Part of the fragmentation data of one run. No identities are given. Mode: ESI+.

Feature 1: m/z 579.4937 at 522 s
• 109.0729 — 1.9
• 119.0615 — 1.9
• 137.1092 — 2.6
• 149.1093 — 2.3
• 163.1238 — 2.7
• 181.0633 — 2.2
• 193.0621 — 2.8
• 195.0818 — 2.0
• 197.0628 — 1.8
• 205.1768 — 2.0
• 217.1788 — 1.8
• 223.0766 — 2.7
• 235.0789 — 2.4
• 236.1167 — 2.2
• 237.0959 — 1.8
• 295.1381 — 2.3
• 423.3526 — 2.3
• 519.3662 — 1.8
• 577.3331 — 3.6
• 577.4329 — 2.3
• 577.4911 — 3.8
• 579.4955 — 100.0

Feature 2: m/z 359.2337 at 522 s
• 313.1872 — 5.6
• 359.2313 — 100.0

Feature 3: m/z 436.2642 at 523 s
• 70.0330 — 2.8
• 100.0830 — 100.0
• 101.0299 — 3.9
• 101.0863 — 7.4
• 114.1002 — 31.5
• 123.0156 — 5.5
• 146.0953 — 8.0
• 181.0611 — 4.9
• 193.0632 — 4.4
• 235.1131 — 2.9
• 237.0931 — 4.6
• 247.1167 — 3.0
• 251.0753 — 4.3
• 267.1042 — 4.7
• 377.2169 — 3.3
• 379.1974 — 3.0
• 433.2798 — 3.3
• 433.3572 — 9.8
• 434.2836 — 13.6
• 434.3412 — 5.3
• 434.3737 — 10.4
• 436.2637 — 19.3

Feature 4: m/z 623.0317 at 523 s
• 267.9294 — 3.9
• 287.9351 — 4.1
• 289.9326 — 4.0
• 329.9420 — 4.8
• 331.9437 — 10.6
• 333.9381 — 4.0
• 351.9528 — 7.8
• 373.9544 — 4.1
• 393.9640 — 18.9
• 413.9708 — 5.6
• 415.9670 — 13.1
• 455.9824 — 17.0
• 457.9795 — 6.9
• 475.9882 — 17.9
• 477.9833 — 35.4
• 540.0036 — 92.6
• 541.0060 — 11.6
• 558.0206 — 26.8
• 620.3832 — 7.1
• 621.3048 — 6.5
• 621.5308 — 4.3
• 623.0320 — 100.0

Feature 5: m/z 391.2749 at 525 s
• 123.0157 — 3.1
• 134.0703 — 3.4
• 148.9992 — 9.3
• 235.1150 — 4.9
• 335.1749 — 3.1
• 335.2072 — 2.8
• 391.2763 — 100.0

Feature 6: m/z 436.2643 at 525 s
• 95.0551 — 4.5
• 100.0828 — 100.0
• 101.0854 — 4.2
• 114.1010 — 25.6
• 115.1046 — 4.7
• 123.0150 — 5.7
• 146.0939 — 8.5
• 177.0663 — 3.9
• 181.0590 — 3.9
• 195.0790 — 6.0
• 209.0614 — 8.4
• 223.0745 — 6.8
• 237.0920 — 3.7
• 267.1201 — 4.1
• 277.1299 — 4.6
• 279.1448 — 4.2
• 433.2973 — 4.2
• 433.3601 — 8.9
• 434.2802 — 10.1
• 434.3382 — 7.2
• 434.3716 — 15.7
• 436.2637 — 34.2

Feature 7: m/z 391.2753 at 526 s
• 134.0743 — 6.7
• 149.0007 — 14.3
• 177.0661 — 3.2
• 323.1345 — 5.2
• 333.1213 — 2.8
• 335.1722 — 3.2
• 335.2029 — 2.8
• 389.2234 — 4.1
• 389.2535 — 6.5
• 391.2741 — 100.0

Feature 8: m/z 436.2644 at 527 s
• 100.0829 — 100.0
• 101.0865 — 3.3
• 114.0994 — 26.5
• 123.0146 — 4.5
• 146.0923 — 8.9
• 177.0701 — 6.1
• 179.0512 — 5.4
• 197.0595 — 4.2
• 223.0814 — 3.6
• 251.1091 — 4.1
• 265.1282 — 3.3
• 267.1041 — 8.9
• 277.1296 — 3.5
• 433.2877 — 4.5
• 433.3614 — 7.1
• 434.2771 — 9.0
• 434.3168 — 4.6
• 434.3711 — 16.5
• 436.2675 — 14.9

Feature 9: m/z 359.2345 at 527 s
• 86.0648 — 5.1
• 100.0823 — 6.9
• 183.0461 — 5.9
• 359.2322 — 100.0

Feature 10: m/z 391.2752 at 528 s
• 134.0728 — 12.7
• 148.9994 — 8.3
• 177.0689 — 3.0
• 237.0904 — 3.5
• 323.1378 — 3.5
• 333.1589 — 6.5
• 335.1812 — 3.0
• 389.1768 — 5.5
• 389.2193 — 8.1
• 389.2964 — 5.3
• 391.2729 — 100.0

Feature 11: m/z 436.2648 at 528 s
• 100.0823 — 100.0
• 101.0859 — 9.4
• 114.0998 — 47.6
• 146.0934 — 10.4
• 177.0693 — 7.1
• 193.0669 — 5.8
• 209.0611 — 10.0
• 223.0791 — 5.5
• 231.0802 — 4.1
• 251.1187 — 4.2
• 267.1040 — 5.4
• 377.1988 — 4.0
• 433.3569 — 5.4
• 434.2151 — 4.3
• 434.2816 — 17.4
• 434.3704 — 20.5
• 436.2665 — 34.6

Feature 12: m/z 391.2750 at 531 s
• 134.0757 — 5.8
• 148.9994 — 9.7
• 331.1412 — 3.3
• 333.1501 — 3.1
• 335.1765 — 3.3
• 389.1842 — 4.4
• 389.2213 — 6.7
• 389.2596 — 3.8
• 391.2743 — 100.0

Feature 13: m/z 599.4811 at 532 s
• 210.1334 — 2.2
• 221.0979 — 2.7
• 267.1060 — 1.8
• 277.1219 — 1.5
• 317.1986 — 2.0
• 329.1464 — 2.8
• 559.4924 — 1.6
• 596.4504 — 2.4
• 596.5328 — 2.7
• 597.3429 — 1.7
• 597.4648 — 31.5
• 599.4777 — 100.0

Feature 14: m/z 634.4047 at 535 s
• 124.9941 — 2.9
• 156.1155 — 3.2
• 210.1313 — 20.9
• 211.1350 — 2.2
• 225.0573 — 48.8
• 226.0603 — 5.2
• 227.0643 — 2.5
• 232.1146 — 8.3
• 250.1270 — 3.0
• 323.1383 — 2.7
• 329.1485 — 2.4
• 349.2602 — 2.8
• 352.1653 — 61.5
• 353.1667 — 9.7
• 479.2682 — 28.9
• 480.2730 — 7.8
• 481.2702 — 3.3
• 597.4619 — 10.7
• 598.4639 — 3.6
• 631.5381 — 5.0
• 632.5018 — 5.2
• 634.4035 — 100.0

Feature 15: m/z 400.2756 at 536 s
• 197.0584 — 3.9
• 398.2538 — 3.0
• 400.2754 — 100.0

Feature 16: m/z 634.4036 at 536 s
• 123.0119 — 2.2
• 124.9970 — 3.0
• 156.1161 — 2.6
• 210.1308 — 10.6
• 211.1350 — 2.5
• 225.0566 — 51.4
• 226.0603 — 3.9
• 232.1145 — 6.2
• 250.1279 — 3.2
• 313.1657 — 2.1
• 352.1643 — 46.5
• 353.1682 — 12.2
• 354.1714 — 2.6
• 479.2672 — 28.8
• 480.2690 — 10.0
• 597.4601 — 7.3
• 631.5228 — 3.5
• 632.4133 — 3.1
• 632.5042 — 3.2
• 632.5336 — 3.2
• 632.5977 — 1.8
• 634.4038 — 100.0

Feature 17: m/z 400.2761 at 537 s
• 197.0565 — 2.8
• 197.0901 — 2.8
• 267.1044 — 2.8
• 311.2838 — 2.6
• 398.2613 — 2.8
• 400.2761 — 100.0

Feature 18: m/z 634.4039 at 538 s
• 124.9943 — 3.9
• 156.1158 — 4.7
• 210.1306 — 18.5
• 211.1333 — 2.2
• 225.0567 — 49.1
• 226.0603 — 2.7
• 232.1143 — 6.9
• 250.1258 — 2.7
• 251.1197 — 1.7
• 352.1649 — 46.0
• 353.1685 — 6.6
• 354.1777 — 2.0
• 479.2674 — 21.4
• 480.2689 — 8.3
• 481.2896 — 2.3
• 597.4624 — 8.8
• 631.3688 — 2.1
• 631.4771 — 4.6
• 631.5525 — 2.8
• 632.4787 — 2.0
• 632.5253 — 2.1
• 634.4042 — 100.0

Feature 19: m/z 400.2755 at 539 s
• 123.0160 — 3.5
• 206.1005 — 2.9
• 398.3222 — 2.8
• 400.2756 — 100.0

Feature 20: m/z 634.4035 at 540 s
• 124.9948 — 6.1
• 156.1198 — 2.5
• 210.1309 — 15.9
• 225.0568 — 47.6
• 226.0603 — 5.1
• 232.1167 — 8.4
• 334.1555 — 2.5
• 352.1644 — 34.7
• 353.1658 — 6.9
• 354.1692 — 3.0
• 377.2332 — 2.6
• 479.2692 — 28.9
• 480.2709 — 7.5
• 597.4659 — 9.8
• 598.4688 — 5.1
• 631.4460 — 3.3
• 631.4908 — 3.2
• 632.3881 — 2.5
• 632.4754 — 2.3
• 632.5244 — 2.3
• 632.5694 — 3.2
• 634.4036 — 100.0

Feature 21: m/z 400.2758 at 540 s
• 114.1023 — 2.5
• 123.0142 — 8.3
• 165.0685 — 2.6
• 206.0982 — 3.2
• 364.3102 — 3.8
• 400.2757 — 100.0

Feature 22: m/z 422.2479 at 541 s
• 69.0357 — 3.0
• 100.0828 — 11.9
• 114.1003 — 100.0
• 115.1031 — 11.3
• 121.0382 — 2.5
• 123.0164 — 3.1
• 160.1108 — 5.7
• 161.1158 — 2.2
• 237.0906 — 3.0
• 420.2617 — 2.2
• 420.3577 — 6.7
• 422.2473 — 14.5

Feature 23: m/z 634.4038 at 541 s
• 124.9930 — 2.1
• 156.1187 — 4.1
• 177.1053 — 1.9
• 182.1346 — 2.2
• 210.1318 — 13.5
• 225.0562 — 68.8
• 226.0619 — 6.3
• 232.1139 — 6.6
• 239.0745 — 2.2
• 250.1267 — 3.4
• 334.1451 — 2.0
• 352.1637 — 43.2
• 353.1683 — 8.5
• 464.4196 — 2.1
• 479.2683 — 28.3
• 480.2717 — 10.2
• 595.4434 — 2.2
• 597.4597 — 7.2
• 631.5200 — 3.8
• 632.4900 — 4.5
• 632.5954 — 2.5
• 634.4037 — 100.0

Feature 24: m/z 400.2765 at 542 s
• 114.1020 — 2.3
• 130.0961 — 2.2
• 237.0938 — 2.3
• 398.2622 — 2.2
• 400.2745 — 100.0

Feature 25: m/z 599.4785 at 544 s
• 121.0371 — 3.4
• 123.0151 — 2.9
• 163.0522 — 3.0
• 177.0667 — 2.3
• 181.0650 — 4.4
• 182.0946 — 3.0
• 209.0560 — 2.4
• 237.0947 — 3.0
• 253.0592 — 2.3
• 255.2163 — 2.3
• 596.4245 — 2.9
• 597.3116 — 5.3
• 597.4617 — 37.4
• 599.4799 — 100.0

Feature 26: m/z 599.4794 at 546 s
• 90.9457 — 3.1
• 123.0132 — 3.0
• 154.1001 — 2.5
• 164.0856 — 3.2
• 181.0656 — 2.4
• 182.0957 — 3.8
• 226.9345 — 2.5
• 238.0973 — 2.9
• 283.1032 — 2.5
• 293.1599 — 2.5
• 295.1393 — 3.2
• 308.1726 — 2.9
• 309.1128 — 2.8
• 411.2316 — 2.4
• 596.5927 — 2.7
• 597.3181 — 5.1
• 597.4625 — 36.2
• 597.5284 — 2.8
• 599.4803 — 100.0

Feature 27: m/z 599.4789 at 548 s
• 123.0162 — 6.2
• 251.0761 — 2.4
• 293.1248 — 2.0
• 295.1430 — 2.4
• 309.1544 — 2.3
• 325.1575 — 2.2
• 327.1368 — 2.7
• 504.3736 — 2.5
• 597.3141 — 5.0
• 597.4650 — 30.8
• 599.4788 — 100.0

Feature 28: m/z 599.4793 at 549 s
• 123.0138 — 2.8
• 181.0634 — 2.4
• 182.0955 — 3.3
• 210.1349 — 4.9
• 255.1082 — 4.7
• 267.1127 — 3.0
• 294.1295 — 2.5
• 295.1436 — 3.1
• 596.4613 — 3.2
• 596.5999 — 3.5
• 597.3167 — 4.4
• 597.4666 — 37.3
• 599.4787 — 100.0

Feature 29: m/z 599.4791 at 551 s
• 95.0534 — 2.6
• 123.0139 — 4.8
• 181.0648 — 7.1
• 195.0816 — 3.6
• 210.1306 — 2.7
• 211.0764 — 3.5
• 267.1068 — 3.8
• 283.0980 — 3.1
• 295.1424 — 2.8
• 308.1895 — 3.0
• 311.1396 — 3.8
• 324.1348 — 3.0
• 339.1318 — 2.6
• 367.1636 — 3.2
• 369.1836 — 2.6
• 597.3572 — 3.7
• 597.4651 — 35.7
• 599.4791 — 100.0

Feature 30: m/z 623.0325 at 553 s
• 289.9312 — 7.4
• 290.9150 — 3.7
• 329.9503 — 4.1
• 331.9455 — 12.3
• 351.9530 — 5.7
• 353.9485 — 4.4
• 393.9635 — 18.3
• 395.9585 — 3.9
• 413.9699 — 9.2
• 415.9671 — 12.2
• 455.9816 — 18.8
• 457.9807 — 4.5
• 475.9904 — 22.0
• 477.9849 — 32.0
• 478.9831 — 4.3
• 540.0034 — 89.9
• 541.0090 — 8.9
• 558.0146 — 26.8
• 623.0327 — 100.0

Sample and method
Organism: Lyngbya sp.
MS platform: impact HD
Extract: dichloromethane-methanol (2:1)
Setting: Papua New Guinea
Shrimp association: shrimp
Latitude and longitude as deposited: 10.26 S, 150.77 E
Material: cyanobacterial biomass
Dataset: Moorena bouillonii extracts
Keywords: Cyanobacterium, Moorena bouillonii
